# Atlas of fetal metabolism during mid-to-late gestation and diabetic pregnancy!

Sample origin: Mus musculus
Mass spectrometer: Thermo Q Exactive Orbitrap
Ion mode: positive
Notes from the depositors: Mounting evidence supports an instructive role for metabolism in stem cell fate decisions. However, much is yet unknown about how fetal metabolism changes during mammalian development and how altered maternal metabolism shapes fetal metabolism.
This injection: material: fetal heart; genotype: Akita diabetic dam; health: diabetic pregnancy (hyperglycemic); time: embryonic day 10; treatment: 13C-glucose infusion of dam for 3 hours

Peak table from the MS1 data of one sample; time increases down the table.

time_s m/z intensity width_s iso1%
719 320.9265 5.9e3 21 -
722 203.1500 9.1e3 31 -
726 275.0902 7.1e3 73 -
730 387.0293 1.2e4 34 -
730 166.0458 8.6e3 59 -
730 222.1119 8.4e3 95 -
730 139.0751 5.4e3 52 -
733 84.0812 5.9e4 10 -
733 212.1373 3.0e4 27 -
733 267.0587 2.0e4 40 -
733 230.1969 1.8e4 31 -
733 231.0688 1.4e4 17 -
733 311.0345 1.1e4 44 -
733 392.2862 6.7e3 119 -
736 147.0644 1.5e5 17 -
736 315.1575 8.5e4 34 13
736 267.0709 6.4e4 34 -
736 147.0882 5.3e4 17 -
736 212.0128 5.0e4 34 -
736 289.0528 3.7e4 37 -
736 212.1234 2.6e4 45 -
736 210.1081 2.3e4 30 -
736 511.1529 1.6e4 17 -
736 271.0853 1.4e4 33 -
736 324.0622 1.3e4 40 -
736 426.2390 1.2e4 82 -
736 225.0515 1.2e4 30 -
736 283.0358 1.0e4 37 -
736 173.1362 8.7e3 496 -
736 521.1642 8.3e3 20 -
736 397.0408 7.9e3 30 -
736 214.0560 7.4e3 54 -
736 150.0264 6.8e3 93 -
736 323.1691 6.7e3 37 -
736 406.2211 5.9e3 37 -
736 132.0766 5.6e3 62 -
740 147.1330 2.3e5 17 7
740 147.0935 2.3e5 23 9
740 147.1064 1.7e5 27 -
740 212.1300 1.3e5 17 8
740 147.1078 1.2e5 20 -
740 315.1994 9.2e4 20 -
740 146.1650 8.9e4 30 13
740 147.1614 8.6e4 27 12
740 129.1021 6.2e4 27 -
740 147.0904 5.2e4 17 -
740 337.1812 4.3e4 23 -
740 147.1032 3.8e4 30 -
740 340.1887 3.3e4 23 -
740 212.0567 3.2e4 24 -
740 212.1757 3.1e4 10 -
740 251.1344 3.0e4 40 -
740 234.1329 2.9e4 594 -
740 331.1641 2.9e4 27 -
740 417.1903 2.5e4 20 -
740 317.2174 2.5e4 20 -
740 207.0915 2.1e4 37 -
740 423.1825 1.8e4 27 -
740 435.1580 1.8e4 20 -
740 89.1077 1.8e4 44 -
740 359.1631 1.7e4 23 -
740 413.1758 1.7e4 20 -
740 204.1340 1.6e4 17 -
740 369.0552 1.5e4 30 -
740 319.2139 1.5e4 20 -
740 353.1460 1.5e4 23 -
740 385.2431 1.3e4 20 -
740 337.1686 1.3e4 23 -
740 291.0782 1.1e4 27 -
740 184.1330 1.0e4 232 -
740 72.0814 1.0e4 47 -
740 213.0646 1.0e4 40 -
740 354.2838 9.8e3 190 -
740 465.1687 9.5e3 13 -
740 596.2895 9.5e3 44 -
740 118.0721 9.3e3 234 -
740 335.1859 9.3e3 17 -
740 200.2008 8.4e3 425 -
740 371.0443 8.2e3 30 -
740 138.0660 7.3e3 231 -
740 331.0516 7.2e3 30 -
740 170.0919 7.1e3 20 -
740 246.2423 6.7e3 248 -
740 100.0396 5.8e3 286 -
743 191.1023 1.8e5 27 8
743 191.0763 1.5e5 37 7
743 152.0470 1.1e5 843 6
743 173.1090 9.8e4 33 -
743 315.1868 4.0e4 23 -
743 267.1122 3.9e4 40 -
743 212.1082 3.7e4 247 19
743 185.0683 3.4e4 27 -
743 195.0913 2.2e4 30 -
743 212.1483 2.1e4 137 -
743 413.1634 2.0e4 23 -
743 382.1993 1.6e4 30 -
743 443.1865 1.5e4 20 -
743 477.1567 1.5e4 17 -
743 273.0677 1.4e4 33 -
743 130.1025 1.3e4 17 -
743 397.1908 1.3e4 23 -
743 251.0857 1.2e4 17 -
743 429.1408 1.2e4 27 -
743 475.1683 1.1e4 23 -
743 277.1984 1.0e4 468 -
743 74.0236 1.0e4 23 -
743 260.1712 1.0e4 14 -
743 187.1437 9.6e3 81 -
743 269.0963 9.5e3 17 -
743 101.1076 9.2e3 13 -
743 425.1762 9.1e3 20 -
743 431.0105 8.9e3 30 -
743 166.0494 8.9e3 44 -
743 127.0753 8.6e3 138 -
743 159.1238 7.9e3 236 -
743 161.0918 7.0e3 119 -
743 227.1998 6.5e3 99 -
743 169.0708 6.5e3 13 -
743 94.0655 6.5e3 64 -
743 384.1954 6.5e3 23 -
743 91.0541 6.2e3 61 -
743 231.1431 5.8e3 186 -
746 147.0654 1.6e5 20 -
746 147.1009 5.8e4 20 -
746 147.1048 5.7e4 27 -
746 147.1252 4.5e4 23 -
746 147.1222 3.9e4 27 -
746 226.0856 2.8e4 37 -
746 143.1064 1.9e4 581 -
746 172.1124 1.7e4 33 -
746 477.2692 1.6e4 17 -
746 319.0634 1.5e4 40 -
746 112.0758 1.5e4 33 -
746 345.2100 1.3e4 23 -
746 128.0705 1.2e4 158 -
746 260.1088 9.6e3 33 -
746 207.0504 9.5e3 33 -
746 130.0912 9.3e3 20 -
746 172.1693 8.1e3 392 -
746 154.0860 8.1e3 89 -
746 200.1833 7.1e3 423 -
746 201.1232 6.9e3 368 -
746 88.0582 6.8e3 38 -
750 147.1305 1.3e5 13 -
750 174.1235 4.0e4 23 -
750 212.0743 3.3e4 20 -
750 239.0978 2.0e4 20 -
750 261.1054 1.9e4 40 -
750 295.0926 1.2e4 33 -
750 297.0816 1.1e4 37 -
750 317.0744 9.9e3 30 -
750 129.0658 9.4e3 37 -
750 289.0404 8.8e3 40 -
750 253.1794 8.6e3 496 -
750 347.0732 7.4e3 30 -
750 212.3417 6.9e3 23 -
750 296.2575 6.7e3 71 -
750 294.0963 6.1e3 24 -
750 249.0665 5.2e3 20 -
753 246.1806 1.1e5 27 12
753 147.1365 4.6e4 34 -
753 212.1176 3.3e4 67 -
753 209.0745 1.8e4 44 -
753 266.0780 1.4e4 44 -
753 462.1450 1.1e4 542 -
753 528.4969 6.9e3 287 -
753 208.1542 5.6e3 23 -
756 322.0760 6.8e4 20 20
756 468.1813 8.7e3 13 -
756 177.0544 8.6e3 477 -
756 113.0711 7.3e3 423 -
760 344.0577 1.7e4 20 -
760 128.0817 8.5e3 102 -
763 212.1767 4.3e4 23 -
763 191.1274 9.7e3 549 -
763 111.0806 7.4e3 389 -
763 316.2836 6.6e3 252 -
766 288.2888 6.4e3 30 -
766 205.1180 6.0e3 111 -
766 183.1377 5.9e3 235 -
766 306.1805 5.8e3 13 -
769 175.1105 1.1e5 27 -
769 175.1082 4.2e4 34 -
769 175.1500 2.6e4 34 -
769 175.0995 1.8e4 27 -
769 75.0558 1.0e4 37 -
769 434.3332 9.5e3 235 -
769 202.9572 7.9e3 87 -
769 198.0069 6.3e3 80 -
769 197.1531 6.2e3 306 -
769 110.0602 5.1e3 177 -
773 158.0921 9.6e4 27 -
773 386.2056 6.5e4 27 17
773 201.1153 4.7e4 27 -
773 70.0651 2.6e4 20 -
773 349.2295 2.3e4 20 -
773 130.0974 2.1e4 24 -
773 238.1140 2.0e4 31 -
773 223.0958 1.9e4 403 -
773 371.2114 1.3e4 17 -
